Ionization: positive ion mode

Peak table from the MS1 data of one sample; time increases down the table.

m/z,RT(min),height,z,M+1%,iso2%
130.968,10.00,4.5e1,-,-,-
186.967,10.00,4.4e1,-,-,-
437.192,10.00,7.1e0,-,-,-
111.524,10.01,1.7e1,-,-,-
112.519,10.01,1.3e1,-,-,-
153.983,10.01,1.1e1,-,-,-
155.001,10.02,1.7e1,-,-,-
112.958,10.02,1.4e1,-,-,-
165.986,10.02,8.5e0,-,-,-
111.986,10.04,1.7e1,-,-,-
158.003,10.05,1.5e1,-,-,-
236.956,10.05,8.1e0,-,-,-
417.223,10.05,6.1e0,-,-,-
241.884,10.06,1.8e1,-,-,-
182.979,10.08,1.6e1,-,-,-
115.966,10.09,2.1e1,-,-,-
112.962,10.11,1.5e1,-,-,-
338.242,10.12,1.0e1,-,-,-
140.998,10.13,1.2e1,-,-,-
143.962,10.16,1.7e1,-,-,-
336.269,10.16,1.1e1,-,-,-
499.311,10.16,8.3e0,-,-,-
346.299,10.16,5.0e1,-,-,-
678.395,10.16,1.0e1,-,-,-
376.302,10.16,8.8e0,-,-,-
1179.601,10.16,8.1e0,-,-,-
261.221,10.17,4.2e1,-,-,-
135.123,10.17,2.6e1,-,-,-
704.340,10.17,2.5e1,-,-,-
191.182,10.17,2.2e1,-,-,-
115.969,10.17,1.9e1,-,-,-
705.850,10.17,1.5e1,2,96,-
112.970,10.17,1.0e1,-,-,-
707.353,10.17,9.7e0,-,-,-
354.272,10.18,5.4e1,1,20,-
261.228,10.18,5.1e1,-,-,-
366.153,10.18,4.3e1,-,-,-
368.155,10.18,3.2e1,-,-,-
733.297,10.18,1.7e1,-,-,-
615.318,10.18,1.5e1,-,-,-
367.653,10.19,2.9e1,-,-,-
253.220,10.19,1.2e1,-,-,-
114.978,10.19,9.6e0,-,-,-
366.374,10.21,7.1e0,-,-,-
111.984,10.22,1.5e1,-,-,-
735.321,10.22,8.1e0,-,-,-
335.267,10.24,4.7e1,-,-,-
515.318,10.24,1.8e1,-,-,-
159.972,10.24,1.1e1,-,-,-
114.973,10.24,8.1e0,-,-,-
390.329,10.25,4.9e1,-,-,-
615.315,10.25,9.1e0,-,-,-
365.656,10.25,8.1e0,-,-,-
390.320,10.26,4.6e1,-,-,-
100.512,10.26,2.3e1,-,-,-
135.120,10.26,2.1e1,-,-,-
151.096,10.26,1.3e1,-,-,-
112.957,10.26,9.1e0,-,-,-
702.352,10.26,7.1e0,-,-,-
381.266,10.27,3.6e1,-,-,-
115.969,10.27,2.1e1,-,-,-
169.977,10.27,1.7e1,-,-,-
117.959,10.27,1.3e1,-,-,-
477.292,10.27,5.3e1,-,-,-
139.993,10.27,2.4e1,-,-,-
154.994,10.27,1.9e1,-,-,-
678.403,10.27,7.1e0,-,-,-
144.985,10.27,7.1e0,-,-,-
404.337,10.28,2.4e1,-,-,-
184.987,10.28,2.4e1,-,-,-
405.347,10.28,1.1e1,-,-,-
262.231,10.29,1.1e1,-,-,-
279.239,10.30,9.6e0,-,-,-
569.257,10.31,1.4e1,-,-,-
159.967,10.31,1.1e1,-,-,-
149.138,10.31,6.5e0,-,-,-
199.993,10.32,7.3e0,-,-,-
366.151,10.33,3.5e1,-,-,-
367.649,10.33,2.3e1,-,-,-
113.018,10.33,1.6e1,-,-,-
700.368,10.33,2.5e1,-,-,-
346.299,10.34,4.6e1,-,-,-
452.243,10.34,2.0e1,1,47,-
412.209,10.34,1.3e1,-,-,-
169.985,10.34,1.0e1,-,-,-
477.288,10.35,4.1e1,-,-,-
337.243,10.35,3.6e1,-,-,-
115.969,10.35,2.1e1,-,-,-
677.370,10.35,1.7e1,-,-,-
115.964,10.36,1.7e1,-,-,-
186.962,10.38,4.1e1,-,-,-
492.277,10.38,3.6e1,-,-,-
111.982,10.38,1.3e1,-,-,-
171.994,10.38,1.2e1,-,-,-
355.279,10.38,1.0e1,-,-,-
478.288,10.39,1.0e1,-,-,-
404.341,10.40,2.5e1,-,-,-
128.956,10.41,3.5e1,-,-,-
404.348,10.41,2.6e1,-,-,-
661.358,10.41,1.0e1,-,-,-
413.223,10.41,8.7e0,-,-,-
113.020,10.42,9.3e0,-,-,-
368.147,10.43,4.2e1,-,-,-
515.323,10.43,2.5e1,-,-,-
135.123,10.43,1.6e1,-,-,-
732.295,10.44,4.2e1,1,62,-
677.385,10.44,3.1e1,-,-,-
660.373,10.44,2.2e1,-,-,-
143.959,10.44,2.0e1,-,-,-
111.987,10.44,1.6e1,-,-,-
262.238,10.44,1.2e1,-,-,-
286.624,10.44,1.0e1,-,-,-
100.012,10.44,9.1e0,-,-,-
112.519,10.44,1.4e1,-,-,-
1043.533,10.44,1.1e1,-,-,-
715.334,10.44,9.1e0,-,-,-
595.293,10.45,2.4e1,-,-,-
706.823,10.45,1.8e1,-,-,-
426.261,10.45,1.4e1,-,-,-
568.241,10.45,1.4e1,-,-,-
366.657,10.45,1.3e1,-,-,-
113.016,10.45,1.3e1,-,-,-
730.786,10.45,1.0e1,-,-,-
165.984,10.45,9.1e0,-,-,-
366.150,10.46,3.1e1,-,-,-
498.315,10.46,2.8e1,-,-,-
708.413,10.46,1.6e1,-,-,-
516.316,10.46,1.6e1,-,-,-
191.184,10.46,1.2e1,-,-,-
358.165,10.46,1.0e1,-,-,-
360.316,10.47,2.0e1,-,-,-
285.122,10.47,1.1e1,-,-,-
1049.524,10.47,8.1e0,-,-,-
705.348,10.48,4.8e1,1,57,-
468.316,10.48,2.0e1,-,-,-
695.402,10.49,5.2e1,-,-,-
243.214,10.49,1.7e1,-,-,-
111.522,10.49,2.3e1,-,-,-
145.926,10.49,9.1e0,-,-,-
575.271,10.50,1.1e1,-,-,-
704.818,10.51,2.1e1,-,-,-
390.321,10.51,2.0e1,-,-,-
660.377,10.53,2.3e1,-,-,-
158.005,10.53,1.6e1,-,-,-
130.011,10.53,1.2e1,-,-,-
366.653,10.53,1.0e1,-,-,-
469.152,10.53,1.0e1,-,-,-
446.258,10.53,7.1e0,-,-,-
130.967,10.54,3.9e1,-,-,-
677.370,10.54,2.1e1,-,-,-
154.997,10.54,1.9e1,-,-,-
779.298,10.54,7.1e0,-,-,-
140.997,10.55,1.4e1,-,-,-
102.033,10.55,7.4e0,-,-,-
649.227,10.55,8.1e0,-,-,-
155.010,10.56,9.1e0,-,-,-
705.827,10.56,8.1e0,-,-,-
355.279,10.57,1.3e1,-,-,-
493.277,10.57,1.2e1,-,-,-
287.628,10.57,8.4e0,-,-,-
728.294,10.58,7.6e0,-,-,-
492.281,10.59,4.1e1,-,-,-
184.992,10.59,2.0e1,-,-,-
141.967,10.60,4.8e1,-,-,-
705.335,10.60,1.3e1,-,-,-
243.214,10.60,9.1e0,-,-,-
336.264,10.61,2.5e1,-,-,-
130.970,10.62,3.7e1,-,-,-
184.988,10.62,2.2e1,-,-,-
243.886,10.63,7.1e0,-,-,-
115.970,10.64,2.1e1,-,-,-
733.318,10.64,2.0e1,-,-,-
617.266,10.64,1.8e1,-,-,-
186.961,10.66,3.7e1,-,-,-
695.409,10.67,3.2e1,-,-,-
701.377,10.67,1.2e1,-,-,-
145.954,10.67,8.1e0,-,-,-
262.225,10.67,8.0e0,-,-,-
1046.548,10.68,2.4e1,-,-,-
154.992,10.69,1.5e1,-,-,-
169.981,10.70,1.1e1,-,-,-
111.987,10.70,1.0e1,-,-,-
458.273,10.70,8.1e0,-,-,-
141.962,10.71,4.9e1,-,-,-
705.349,10.71,1.1e1,-,-,-
498.307,10.71,7.1e0,-,-,-
368.156,10.72,1.7e1,-,-,-
114.974,10.72,7.1e0,-,-,-
145.929,10.73,1.1e1,-,-,-
165.990,10.74,8.7e0,-,-,-
141.966,10.75,4.5e1,-,-,-
731.298,10.75,3.5e1,-,-,-
700.361,10.75,2.3e1,-,-,-
677.382,10.75,1.5e1,-,-,-
143.957,10.75,1.4e1,-,-,-
367.657,10.75,1.2e1,-,-,-
1047.571,10.75,1.2e1,-,-,-
101.071,10.76,7.1e0,-,-,-
694.409,10.77,5.1e1,-,-,-
100.512,10.77,2.9e1,-,-,-
